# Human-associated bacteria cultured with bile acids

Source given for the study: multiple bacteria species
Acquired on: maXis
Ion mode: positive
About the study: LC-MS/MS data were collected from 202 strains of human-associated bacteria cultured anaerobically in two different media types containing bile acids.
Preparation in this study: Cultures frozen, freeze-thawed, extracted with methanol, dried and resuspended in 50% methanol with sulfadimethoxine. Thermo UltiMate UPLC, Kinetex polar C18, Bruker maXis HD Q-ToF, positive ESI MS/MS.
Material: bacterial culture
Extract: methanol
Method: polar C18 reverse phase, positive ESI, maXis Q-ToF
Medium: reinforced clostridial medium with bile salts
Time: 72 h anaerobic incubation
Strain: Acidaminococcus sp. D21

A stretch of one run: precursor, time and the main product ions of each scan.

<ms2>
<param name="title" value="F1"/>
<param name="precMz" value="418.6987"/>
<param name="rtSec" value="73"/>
<mz>84.0818 86.0975 110.0727 111.0468 116.0690 129.1018 133.0620 136.0741 142.0856 144.0649 169.0955 185.0947 187.0730 187.1091 190.0836 203.1024 204.1008 211.1074 216.1001 228.1213 231.0968 233.1499 239.0981 240.1296 255.1224 262.1321 271.0515 354.1264</mz>
<intensity>63 123 62 33 36 52 32 43 61 30 31 54 39 185 32 999 37 54 34 30 42 30 50 30 36 30 32 94</intensity>
</ms2>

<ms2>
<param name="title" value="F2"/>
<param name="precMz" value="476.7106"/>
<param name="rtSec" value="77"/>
<mz>84.0852 86.0617 86.0972 102.0561 120.0757 129.1039 143.1164 155.0842 157.1347 159.0780 178.0947 185.1286 185.1663 187.0741 191.0635 215.1368 218.1055 226.1131 244.0928 295.1653 299.1699 383.1965 390.2018 394.1961 424.2078 440.2021 442.2061 470.2081</mz>
<intensity>310 222 826 212 196 511 201 209 999 212 188 410 201 245 212 305 204 217 237 199 318 230 287 266 287 201 271 199</intensity>
</ms2>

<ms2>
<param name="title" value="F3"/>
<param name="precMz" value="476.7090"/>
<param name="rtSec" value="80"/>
<mz>86.0980 113.0723 129.1020 130.1007 143.0823 143.1208 150.0965 157.1328 159.0775 166.0963 183.1107 185.0983 187.0975 215.1362 216.1228 217.0875 242.1861 246.0915 249.0827 262.1105 264.0983 287.1364 295.1547 302.1512 350.1677 351.6724 359.1816 388.0955</mz>
<intensity>776 323 999 190 208 501 203 248 551 200 220 170 248 220 380 198 173 293 170 195 413 208 225 183 275 175 193 173</intensity>
</ms2>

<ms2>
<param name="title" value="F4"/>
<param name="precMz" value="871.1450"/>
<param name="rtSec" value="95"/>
<mz>86.0974 152.0576 201.1239 244.0987 247.1263 249.0677 250.1174 251.1156 300.1187 343.6612 380.1765 395.1537 416.0197 438.2163 472.2823 478.1352 534.1877 553.9208 578.1149 591.9374 611.1735 622.0473 628.6370 708.2398 796.3892 808.9299 869.2968 869.3532</mz>
<intensity>92 73 60 66 127 80 999 153 66 89 60 69 69 63 62 62 64 69 64 67 59 83 64 89 62 60 63 62</intensity>
</ms2>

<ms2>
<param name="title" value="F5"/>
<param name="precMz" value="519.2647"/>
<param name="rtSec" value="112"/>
<mz>102.0537 112.0876 115.0852 130.0505 147.0787 164.1087 165.1101 166.1219 173.1302 201.1201 202.0943 212.1266 222.1306 225.0966 226.1170 230.1382 244.1308 261.1631 273.1680 284.1374 309.1740 310.1853 316.1460 357.2013 370.1638 435.2296 466.2426 483.2538</mz>
<intensity>165 151 197 148 240 182 148 161 144 144 121 318 144 168 185 999 310 269 125 127 168 161 238 121 125 874 134 231</intensity>
</ms2>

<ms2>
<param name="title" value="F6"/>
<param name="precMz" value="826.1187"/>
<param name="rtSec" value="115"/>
<mz>159.0915 188.0703 203.0534 205.0973 206.0991 540.0104 622.0284 623.0344 639.3138 644.0104</mz>
<intensity>31 328 39 137 51 32 999 122 20 42</intensity>
</ms2>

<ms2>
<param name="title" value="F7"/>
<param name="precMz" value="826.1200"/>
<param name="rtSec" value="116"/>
<mz>188.0706 189.0763 205.0974 206.1000 540.0111 622.0293 623.0305</mz>
<intensity>410 36 105 23 22 999 158</intensity>
</ms2>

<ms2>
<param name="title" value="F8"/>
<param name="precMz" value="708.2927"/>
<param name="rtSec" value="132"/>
<mz>110.0719 203.1049 204.1050 246.1061 249.0989 302.1652 303.1347 323.0874 324.0900 325.1100 335.1426 343.1056 344.1421 353.1037 354.1121 371.1102 389.1272 402.7461 422.1593 424.1767 452.1653 470.1766 489.1809 582.2364 595.3271 690.2859 705.9728 706.3451</mz>
<intensity>179 999 234 265 151 177 172 155 177 220 184 177 143 203 315 552 158 163 308 177 497 177 134 155 134 153 191 167</intensity>
</ms2>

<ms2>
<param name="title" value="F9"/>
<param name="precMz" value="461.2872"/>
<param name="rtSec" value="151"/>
<mz>86.0977 110.0717 111.0744 116.0702 120.0816 122.0683 129.1032 138.0666 155.0825 159.0920 171.0769 171.1115 178.1340 179.1368 183.1484 205.0987 206.1280 217.1355 221.1301 223.1548 224.1579 229.1541 240.1018 251.1500 252.1533 269.1523 330.1902 461.2940</mz>
<intensity>242 999 62 38 181 48 112 110 41 36 42 64 342 37 123 34 65 35 35 764 124 123 38 590 76 36 82 45</intensity>
</ms2>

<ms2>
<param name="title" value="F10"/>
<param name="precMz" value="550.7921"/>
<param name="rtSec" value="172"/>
<mz>116.0714 133.0609 136.0763 155.0819 183.1489 213.0879 214.0916 217.1330 230.1137 231.1163 233.1262 235.1444 245.1276 252.1345 263.1388 268.1642 269.1619 337.2231 338.2277 360.1902 365.2191 366.2208 399.2007 408.1868 439.1938 464.2880 484.2937 496.2558</mz>
<intensity>37 71 184 144 159 151 31 71 999 151 33 150 107 118 126 25 29 382 61 38 311 51 65 25 48 32 33 42</intensity>
</ms2>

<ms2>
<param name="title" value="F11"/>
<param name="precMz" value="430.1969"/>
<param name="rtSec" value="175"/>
<mz>102.0544 136.0799 158.0914 183.1526 198.1178 229.1199 260.1269 269.1406 269.2024 287.1545 309.1296 310.1620 310.6606 316.1422 317.1372 324.2076 330.1361 335.6760 336.6586 342.1359 343.1739 365.6760 380.6633 381.1664 381.6612 407.1973 411.1818 430.1971</mz>
<intensity>81 57 66 65 81 78 79 88 64 158 80 344 174 171 97 63 150 60 92 85 57 85 999 467 82 67 63 348</intensity>
</ms2>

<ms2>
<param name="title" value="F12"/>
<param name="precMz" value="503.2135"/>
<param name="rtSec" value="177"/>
<mz>86.0937 98.0227 136.0750 159.0902 173.1284 183.1178 183.1525 184.0763 184.1011 188.0695 199.1028 200.1106 200.1385 217.0660 226.1212 229.0969 243.1369 245.1277 248.1645 253.1295 272.1668 293.1243 324.1592 324.6511 392.2017 399.1815 426.8138 448.2026</mz>
<intensity>176 122 149 258 151 107 118 655 101 157 180 206 120 107 130 999 115 118 124 103 139 128 107 101 124 103 145 113</intensity>
</ms2>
